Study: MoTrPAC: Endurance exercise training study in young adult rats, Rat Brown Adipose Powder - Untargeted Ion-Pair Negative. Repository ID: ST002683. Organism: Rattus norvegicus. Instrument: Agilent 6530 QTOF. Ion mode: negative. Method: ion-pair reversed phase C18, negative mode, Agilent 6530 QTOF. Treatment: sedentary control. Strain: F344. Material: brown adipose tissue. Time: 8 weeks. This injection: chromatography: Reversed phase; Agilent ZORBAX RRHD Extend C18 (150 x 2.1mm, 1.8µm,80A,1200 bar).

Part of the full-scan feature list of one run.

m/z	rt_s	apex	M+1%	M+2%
445.053	320	1.5e5	17	-
891.113	320	1.5e4	26	15
679.194	322	1.7e4	20	-
333.059	325	5.7e4	11	3
135.030	328	2.6e4	-	-
273.038	335	4.5e4	9	-
158.939	336	1.7e4	-	-
435.959	341	2.6e4	18	-
173.009	342	6.8e4	10	-
142.999	342	2.9e4	7	-
347.026	342	2.2e4	12	-
129.019	343	1.7e4	-	-
134.047	344	1.6e5	8	-
440.106	344	1.2e5	20	4
511.028	344	3.7e4	24	7
116.929	344	2.4e4	-	-
493.017	344	2.2e4	23	-
326.111	345	1.1e5	16	3
266.089	345	5.8e4	15	-
586.098	345	4.2e4	33	12
439.043	345	3.9e4	21	5
533.186	345	3.7e4	26	5
382.030	346	1.9e4	20	39
59.015	352	1.9e4	-	-
310.204	352	1.8e4	17	-
245.044	355	1.2e5	7	2
209.031	355	2.2e4	8	-
465.970	355	1.8e4	29	-
491.094	355	1.5e4	-	-
298.025	356	5.6e4	10	-
191.021	356	5.2e4	8	-
639.767	356	3.7e4	3	4
541.789	356	2.2e4	-	-
147.031	356	2.2e4	8	-
163.025	356	2.0e4	4	-
443.813	356	1.7e4	-	-
316.035	356	1.6e4	11	5
129.020	356	1.5e4	6	-
194.947	357	1.2e5	-	-
78.960	357	2.7e4	-	-
96.971	358	9.2e4	-	-
176.937	358	5.3e4	-	-
292.924	358	4.2e4	-	-
390.901	358	2.1e4	-	-
412.883	359	2.3e4	-	-
526.825	359	1.6e4	-	-
624.802	359	1.5e4	-	-
314.906	360	2.4e4	-	-
134.895	362	1.7e5	-	-
136.892	362	5.5e4	15	-
135.895	363	2.0e4	-	-
955.973	367	4.3e5	20	33
980.016	367	1.0e5	22	4
639.010	375	1.7e4	17	6
519.052	377	3.0e5	14	5
259.022	377	8.1e4	7	3
801.063	377	4.0e4	22	10
779.082	377	3.6e4	19	6
1061.093	377	2.9e4	29	13
541.034	378	2.5e4	17	7
1010.027	383	1.6e4	22	7
128.035	387	2.6e4	8	-
89.025	388	1.7e4	6	-
289.033	395	3.6e4	11	-
371.036	395	1.7e4	9	-
549.063	396	3.9e4	17	-
519.052	397	7.5e4	15	5
525.073	397	2.8e4	10	-
541.034	397	2.3e4	18	-
358.947	397	1.9e4	17	-
265.043	397	1.5e4	-	-
259.022	398	8.5e4	7	3
96.970	399	2.5e4	-	-
485.093	399	1.7e4	17	26
283.068	399	1.7e4	-	-
203.083	400	7.7e4	14	14
116.929	400	1.9e4	-	-
980.016	400	1.8e4	-	-
285.085	400	1.6e4	19	24
361.071	400	1.6e4	18	18
453.018	402	1.5e4	-	-
462.977	403	1.6e4	13	-
431.036	404	8.0e4	13	5
625.032	404	2.3e4	13	9
797.046	405	2.2e4	21	11
552.984	405	1.9e4	13	-
343.020	406	1.9e6	7	2
171.007	406	7.9e5	4	1
537.016	406	2.0e5	10	4
709.029	406	1.9e5	16	6
515.034	406	1.1e5	13	4
78.959	406	9.6e4	-	-
903.025	406	6.7e4	19	8
1069.021	406	4.0e4	23	14
897.008	406	3.8e4	20	8
1075.037	406	3.6e4	21	10
1091.003	406	3.6e4	36	15
472.063	406	2.6e4	18	-
914.980	406	2.1e4	23	-
724.998	406	2.0e4	15	11
1097.020	406	1.7e4	27	15
1108.976	406	1.5e4	26	54
365.002	407	8.3e4	10	4
731.011	407	2.3e4	16	-
270.932	407	1.9e4	17	-
103.040	410	1.8e4	-	-
297.036	411	4.6e4	8	-
478.091	413	1.6e4	20	-
80.917	414	9.1e4	-	-
78.919	414	6.8e4	-	-
306.077	414	4.4e4	14	5
300.049	415	2.9e4	12	5
166.018	416	9.8e4	6	6
423.029	416	2.7e4	16	13
217.003	427	2.4e4	9	-
116.929	427	1.7e4	-	-
834.115	431	3.7e4	32	-
662.103	433	1.5e6	25	6
540.055	433	7.6e5	19	4
993.658	433	2.9e5	79	-
662.604	433	7.9e4	-	-
932.632	433	2.4e4	61	-
601.079	433	2.1e4	47	-
760.078	436	6.7e4	27	-
744.105	436	4.3e4	30	8
684.084	436	4.1e4	25	6
1004.648	436	2.8e4	89	-
762.029	436	2.0e4	37	14
319.043	436	1.7e4	-	-
562.036	436	1.7e4	20	-
982.152	436	1.6e4	36	15
725.097	439	5.6e4	28	7
747.079	439	2.0e4	28	8
985.153	440	2.5e4	38	11
982.991	440	1.5e4	24	-
322.045	443	4.6e4	14	3
146.966	445	2.6e4	-	-
299.006	447	1.5e4	-	-
103.004	452	1.5e4	-	-
355.005	453	1.7e4	12	-
350.110	453	1.7e4	16	-
229.012	454	2.2e4	-	-
141.017	458	2.0e4	-	-
116.929	458	1.7e4	-	-
217.004	459	2.9e4	-	-
130.945	460	2.0e4	15	-
214.182	462	1.5e4	18	-
303.034	463	3.4e4	12	-
325.016	463	2.7e4	16	-
146.966	466	2.5e4	-	-
61.989	469	1.6e4	-	-
493.026	474	6.6e4	15	8
515.008	474	1.7e4	16	13
323.029	475	5.5e5	11	3
647.065	475	4.8e5	20	6
408.006	475	7.3e4	12	4
971.100	475	7.2e4	33	11
669.046	475	5.5e4	24	7
345.010	475	4.4e4	14	-
993.082	475	3.6e4	34	13
422.954	475	1.9e4	-	-
405.031	475	1.8e4	-	-
420.999	475	1.7e4	16	-
1015.064	475	1.5e4	38	13
347.016	482	2.3e5	13	3
431.987	482	1.5e4	16	-
362.025	483	3.6e5	13	2
710.048	483	2.4e5	23	6
725.058	483	1.8e5	27	6
695.038	483	7.3e4	28	8
1073.080	483	6.4e4	40	13
1058.070	483	3.4e4	42	15
1095.060	483	2.7e4	50	17
348.062	483	2.4e4	15	-
732.028	483	2.3e4	27	9
1080.050	483	1.7e4	43	17
1088.089	484	4.3e4	34	14
747.038	484	3.1e4	32	8
446.997	484	2.4e4	15	-
1110.069	484	1.8e4	48	19
434.071	502	1.8e4	21	4
61.989	503	2.3e4	-	-
335.065	508	2.5e4	16	2
682.128	510	1.8e4	27	6
428.059	512	5.8e4	19	4
716.104	512	2.8e4	-	-
708.138	512	1.6e4	-	-
693.120	513	2.8e6	24	6
346.056	513	2.2e6	12	2
1040.184	513	1.1e6	38	12
565.167	513	1.7e5	23	6
409.051	513	6.9e4	15	-
1062.165	514	1.3e5	40	12
445.981	514	8.3e4	24	8
218.103	514	3.5e4	13	-
437.214	514	2.1e4	21	-
587.148	514	1.6e4	28	-
715.101	515	1.0e5	-	-
281.099	515	1.7e4	14	-
444.030	515	1.6e4	16	-
1078.135	515	1.6e4	-	-
431.034	516	7.8e4	-	-
1084.146	516	2.4e4	42	14
656.176	518	1.8e4	24	9
309.113	519	7.6e4	15	7
982.992	528	4.6e5	20	4
980.017	528	2.2e5	20	5
146.966	528	1.6e4	-	-
655.109	541	1.7e4	21	15
633.127	542	1.1e5	27	13
958.207	542	2.0e4	43	22
611.145	544	3.0e6	25	12
661.128	547	2.3e4	31	19
395.088	547	1.7e4	21	10
554.123	548	9.3e4	24	13
1166.275	548	1.6e4	44	28
257.028	550	2.2e4	12	-
822.181	552	3.7e4	36	-
948.655	554	2.9e4	22	3
632.101	555	3.5e5	16	4
843.137	555	2.9e5	22	6
421.065	555	2.8e5	12	3
1054.173	555	1.9e5	30	8
210.029	555	7.1e4	7	-
501.031	555	5.9e4	12	3
78.960	555	5.1e4	-	-
289.995	555	4.9e4	8	2
1159.691	555	2.6e4	34	10
614.090	555	1.9e4	19	-
1054.676	555	1.9e4	19	-
825.126	555	1.8e4	26	8
1170.681	555	1.6e4	28	-
1160.193	555	1.6e4	20	7
1065.164	555	1.5e4	29	6
712.067	555	1.5e4	19	-
949.157	555	1.5e4	15	-
1076.154	556	6.0e4	28	9
865.118	556	5.9e4	24	8
654.082	556	3.9e4	19	6
96.970	556	1.8e4	-	-
443.046	557	2.2e4	14	-
1098.135	557	1.6e4	26	11
824.176	559	1.6e4	37	-
1035.211	559	1.5e4	-	-
613.140	560	2.6e5	22	6
604.070	561	1.0e5	20	-
587.030	562	2.6e4	19	8
643.117	562	1.8e4	29	22
565.048	563	3.7e5	16	5
1172.128	564	6.7e4	39	15
1194.111	564	2.2e4	38	15
606.075	565	1.6e6	20	5
628.056	566	9.5e4	19	5
535.037	568	2.9e4	15	6
993.114	568	1.8e4	40	21
386.033	569	8.2e4	13	11
174.041	570	2.7e4	8	-
588.075	573	4.3e4	21	8
146.966	574	1.4e4	-	-
618.085	576	5.6e4	22	7
61.989	576	1.7e4	-	-
982.912	579	1.8e4	-	-
61.984	579	1.7e4	-	-
558.020	580	7.2e5	19	5
1117.045	580	6.6e4	42	14
1139.025	580	4.0e4	37	17
642.990	580	4.0e4	20	-
579.999	580	2.9e4	22	7
665.013	580	2.4e4	20	-
1161.005	580	1.5e4	41	12
788.005	581	1.8e4	-	-
402.996	585	2.3e4	13	6
827.046	587	1.6e4	29	8
742.069	588	3.0e5	24	6
620.021	588	2.9e4	18	-
357.089	588	1.5e4	16	7
764.051	588	1.5e4	32	-
840.037	589	1.1e5	26	12
862.019	589	1.5e4	30	15
959.986	589	1.5e4	26	-
938.004	590	2.3e4	26	18
882.036	591	2.0e4	26	-
96.961	591	1.8e4	-	-
762.086	592	9.9e4	26	-
784.068	592	4.6e4	26	10
664.119	593	2.1e6	25	6
686.100	594	8.3e4	27	7
572.080	596	1.5e5	22	5
1091.147	596	1.2e5	37	10
542.070	596	4.1e4	20	6
1113.129	596	3.6e4	43	17
426.023	597	3.4e5	13	3
853.052	597	7.0e4	26	7
999.109	597	1.8e4	33	12
448.004	597	1.7e4	-	-
511.000	598	3.2e4	14	4
875.034	598	2.5e4	29	10
191.020	602	2.4e4	10	3
662.158	605	5.1e5	27	14
684.139	605	5.7e4	29	15
493.107	607	2.0e4	24	12
916.213	607	1.8e4	35	21
399.099	612	1.5e4	23	-
455.097	613	4.4e4	21	5
942.247	613	2.0e4	42	15
146.966	617	1.8e4	-	-
388.061	625	2.8e4	16	4
303.083	626	2.9e5	13	3
285.073	626	1.1e5	14	2
629.155	626	9.5e4	28	7
607.174	626	8.9e4	26	7
325.065	626	6.3e4	15	3
651.138	626	2.9e4	26	15
403.008	626	2.5e4	26	7
955.227	626	1.7e4	38	16
410.043	626	1.5e4	15	5
146.966	632	1.5e4	-	-
408.130	633	2.2e5	23	4
691.276	633	1.0e5	41	11
345.134	633	9.5e4	24	-
445.060	633	4.0e4	26	8
61.989	633	3.5e4	-	-
430.112	633	2.3e4	28	7
443.125	636	2.6e4	22	-
527.970	636	1.7e4	-	-
622.991	638	2.3e4	23	5
685.986	638	1.7e4	21	-
707.968	638	1.5e4	20	-
579.028	639	6.1e5	18	5
601.009	639	8.7e4	20	5
1181.043	639	3.6e4	36	17
1159.060	639	2.7e4	36	17
686.141	641	2.0e4	27	11
784.151	644	1.2e6	33	8
991.210	644	2.7e5	37	20
806.132	644	7.0e4	35	10
1013.191	644	3.7e4	45	21
495.102	644	2.8e4	37	-
869.127	645	2.4e4	34	9
744.084	653	9.8e4	26	6
728.152	653	2.5e4	27	11
766.066	653	1.7e4	26	-
505.989	657	7.0e5	13	4
1012.984	657	1.5e5	29	10
527.970	657	6.6e4	13	4
1034.966	657	5.9e4	30	9
885.112	657	2.7e4	41	21
1050.931	657	2.4e4	30	13
603.956	657	1.9e4	14	-
1065.896	658	2.1e4	33	11
1056.947	659	1.9e4	26	12
612.947	662	1.6e4	16	7
130.944	672	2.9e4	-	-
61.989	673	6.5e5	-	-
800.145	674	1.5e4	38	11
326.193	675	3.3e5	14	3
124.984	675	2.2e5	-	-
1124.086	675	2.5e4	46	25
1042.221	675	1.6e4	45	22
1071.176	678	1.1e6	43	20
535.085	678	2.0e5	41	-
1071.678	678	6.8e4	33	-
1082.166	679	5.0e4	86	-
1093.156	680	1.6e5	42	19
1093.659	680	1.7e4	35	8
1115.137	682	4.2e4	42	22
766.106	683	2.9e5	26	10
788.087	683	5.1e4	27	11
1137.117	683	1.6e4	40	25
808.118	690	1.7e5	29	12
830.099	690	4.0e4	30	10
1122.187	699	4.6e4	39	22
1144.169	699	1.8e4	40	24
212.979	701	1.4e4	-	-
784.149	704	1.6e4	34	8
982.993	706	7.0e5	20	3
980.017	706	3.1e5	22	4
399.323	706	2.0e4	28	7
402.297	707	2.7e4	26	6
201.023	707	2.1e4	11	-
725.117	708	2.2e4	50	-
217.003	722	1.5e4	9	-
225.927	724	2.1e4	-	-
836.150	730	4.3e4	30	11
512.269	759	2.5e4	34	-
864.181	771	1.8e4	32	15
356.172	791	2.5e4	23	-
293.176	791	2.1e4	20	-
514.285	808	3.7e4	34	12
558.329	808	2.7e4	28	-
473.219	809	5.0e5	31	6
59.014	809	9.6e4	-	-
447.134	816	2.9e4	22	-
448.174	819	4.1e4	-	-
539.359	819	3.8e4	-	-
277.181	821	6.0e4	19	-
146.966	826	2.7e4	-	-
542.334	827	1.2e6	32	7
539.359	827	6.5e5	35	7
1019.703	827	1.8e4	66	25
